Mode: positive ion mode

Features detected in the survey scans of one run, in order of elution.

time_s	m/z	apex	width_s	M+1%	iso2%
274	757.208	4.3e1	3	40	-
274	564.361	1.2e1	4	-	-
274	142.966	7.6e0	5	-	-
276	302.218	2.0e1	3	-	-
276	158.007	1.4e1	6	-	-
276	185.997	1.3e1	7	-	-
277	155.006	3.5e1	12	-	-
277	130.972	2.8e1	5	-	-
278	102.097	3.1e1	12	-	-
278	577.168	3.5e1	5	-	-
278	112.022	1.6e1	6	-	-
278	100.511	7.8e0	4	-	-
279	669.181	4.1e1	4	-	-
279	137.068	1.9e1	3	-	-
280	609.186	2.6e1	4	-	-
280	142.971	8.1e0	6	-	-
282	111.021	2.6e1	4	-	-
282	303.050	1.0e1	5	-	-
282	139.989	9.8e0	5	-	-
283	100.517	9.1e0	5	-	-
283	156.976	1.0e1	3	-	-
283	107.071	6.1e0	3	-	-
284	111.024	3.3e1	22	-	-
284	182.988	2.0e1	3	-	-
284	142.974	1.1e1	10	-	-
284	625.183	2.4e1	2	-	-
284	100.509	8.1e0	4	-	-
285	201.022	2.4e1	4	-	-
285	112.019	1.6e1	6	-	-
286	479.131	3.5e1	3	-	-
286	149.959	9.1e0	3	-	-
287	130.973	3.4e1	23	-	-
287	185.993	1.6e1	5	-	-
287	578.165	1.5e1	8	-	-
288	111.983	1.7e1	5	-	-
289	111.021	2.7e1	7	-	-
289	186.967	1.9e1	6	-	-
289	121.130	7.1e0	3	-	-
289	155.003	3.2e1	6	-	-
289	201.019	1.9e1	13	-	-
290	139.997	7.6e0	6	-	-
290	145.932	7.3e0	8	-	-
291	823.215	2.7e1	3	-	-
291	856.159	2.4e1	3	-	-
291	429.092	1.7e1	5	-	-
291	182.984	1.6e1	3	-	-
292	1594.351	2.5e1	4	-	-
292	1596.371	1.4e1	4	-	-
292	780.099	5.1e0	3	-	-
292	1595.331	2.8e1	4	-	-
292	1542.442	2.3e1	2	-	-
292	812.695	2.0e1	4	-	-
292	413.586	1.7e1	3	-	-
292	398.069	9.1e0	5	-	-
292	339.104	5.1e0	3	-	-
293	648.081	3.8e1	4	-	-
293	770.217	3.6e1	4	-	-
293	797.676	3.4e1	3	-	-
293	625.194	1.9e1	4	-	-
294	385.140	3.9e1	4	-	-
295	158.004	9.1e0	6	-	-
295	139.029	6.1e0	4	-	-
295	169.980	1.1e1	5	-	-
295	433.098	5.1e0	4	-	-
296	677.222	1.5e1	5	-	-
296	107.074	6.1e0	5	-	-
296	241.889	6.1e0	3	-	-
297	581.162	1.8e1	3	-	-
297	595.175	4.3e1	10	-	-
297	182.985	2.3e1	4	-	-
297	114.977	6.1e0	2	-	-
298	100.513	1.3e1	5	-	-
298	355.135	2.5e1	5	-	-
299	185.995	2.0e1	8	-	-
299	117.963	8.1e0	8	-	-
299	169.988	7.4e0	6	-	-
299	117.944	7.1e0	3	-	-
300	110.021	1.6e1	8	-	-
300	285.182	1.4e1	4	-	-
300	801.238	2.3e1	4	-	-
300	624.290	1.3e1	10	-	-
301	594.279	2.1e1	11	-	-
301	672.190	1.3e1	6	-	-
302	565.189	9.1e0	3	-	-
303	569.327	2.8e1	4	-	-
303	112.970	5.1e0	6	-	-
303	115.968	1.1e1	10	-	-
304	128.957	4.3e1	24	-	-
304	137.972	5.1e0	4	-	-
304	201.013	2.3e1	10	-	-
304	111.992	1.7e1	4	-	-
304	142.967	1.2e1	4	-	-
305	155.006	2.9e1	3	-	-
305	185.991	1.9e1	5	-	-
305	169.984	1.0e1	3	-	-
305	303.887	6.1e0	7	-	-
306	478.131	1.1e1	4	-	-
307	145.932	1.2e1	7	-	-
307	112.965	7.1e0	4	-	-
308	112.022	1.6e1	14	-	-
308	102.027	7.8e0	3	-	-
308	102.096	3.2e1	24	-	-
310	115.966	8.1e0	3	-	-
311	129.959	5.1e0	3	-	-
311	158.016	1.0e1	7	-	-
311	100.013	6.0e0	4	-	-
312	186.964	2.7e1	10	-	-
313	143.969	8.5e0	3	-	-
313	102.014	5.6e0	4	-	-
313	143.040	4.1e0	5	-	-
314	105.037	1.9e1	3	-	-
314	401.178	1.6e1	4	-	-
314	155.007	3.2e1	11	-	-
314	741.208	8.8e0	3	-	-
314	142.972	8.1e0	6	-	-
315	891.201	3.1e1	3	-	-
315	112.020	1.7e1	8	-	-
315	185.993	1.4e1	4	-	-
315	611.204	7.1e0	4	-	-
316	107.071	5.1e0	2	-	-
317	110.021	1.1e1	6	-	-
318	401.166	2.3e1	2	-	-
318	988.270	2.9e1	4	-	-
318	636.058	1.5e1	4	-	-
319	830.201	1.2e1	6	-	-
319	508.136	1.1e1	4	-	-
319	215.186	1.7e1	5	-	-
319	771.248	1.4e1	4	-	-
319	605.082	1.0e1	3	-	-
319	624.063	5.1e0	4	-	-
320	169.983	1.2e1	9	-	-
320	115.975	9.3e0	5	-	-
320	171.991	6.9e0	4	-	-
320	102.014	5.1e0	6	-	-
321	195.144	2.8e1	3	-	-
322	182.992	2.1e1	5	-	-
322	993.318	4.1e0	4	-	-
322	155.010	3.3e1	4	-	-
322	158.010	8.1e0	4	-	-
323	143.965	7.1e0	6	-	-
324	159.972	8.1e0	3	-	-
324	130.015	8.1e0	3	-	-
325	186.962	2.6e1	5	-	-
326	185.990	1.6e1	3	-	-
326	145.940	7.2e0	4	-	-
326	112.964	6.1e0	8	-	-
326	100.511	1.0e1	8	-	-
327	201.018	3.0e1	7	-	-
328	659.212	3.1e1	3	-	-
328	129.957	4.1e0	4	-	-
328	155.009	3.5e1	4	-	-
328	149.967	4.1e0	5	-	-
329	115.969	1.3e1	13	-	-
329	182.990	1.9e1	3	-	-
330	112.020	2.0e1	15	-	-
330	156.967	6.1e0	5	-	-
330	111.523	7.1e0	4	-	-
331	754.262	3.3e1	4	-	-
331	736.241	6.2e0	4	-	-
331	755.283	1.9e1	4	-	-
332	117.976	5.1e0	6	-	-
332	185.993	1.8e1	9	-	-
332	802.225	9.1e0	5	-	-
333	557.169	1.6e1	3	-	-
334	463.124	5.1e0	4	-	-
334	159.970	7.5e0	5	-	-
335	138.981	5.4e0	5	-	-
335	155.006	4.0e1	14	-	-
335	193.930	5.1e0	3	-	-
336	142.968	1.1e1	6	-	-
336	107.079	5.1e0	3	-	-
337	130.973	4.1e1	42	-	-
338	111.986	2.4e1	8	-	-
338	114.975	1.2e1	5	-	-
338	303.891	8.1e0	5	-	-
338	241.890	8.1e0	4	-	-
338	153.139	4.1e0	5	-	-
339	185.993	1.6e1	7	-	-
339	145.939	1.0e1	4	-	-
339	236.182	6.1e0	4	-	-
340	143.971	6.1e0	6	-	-
340	112.965	1.0e1	4	-	-
341	770.183	9.1e0	4	-	-
341	208.950	4.1e0	6	-	-
342	660.183	1.0e1	4	-	-
342	115.965	1.0e1	4	-	-
344	169.979	9.5e0	4	-	-
345	128.958	4.2e1	4	-	-
345	213.159	3.0e1	4	-	-
346	121.133	5.1e0	4	-	-
347	186.962	2.2e1	5	-	-
348	110.024	2.0e1	15	-	-
348	112.959	9.1e0	4	-	-
349	130.971	3.7e1	7	-	-
349	143.967	9.1e0	4	-	-
349	169.986	1.1e1	7	-	-
350	241.892	1.2e1	3	-	-
350	158.012	1.0e1	5	-	-
350	219.105	1.8e1	4	-	-
351	128.960	4.1e1	4	-	-
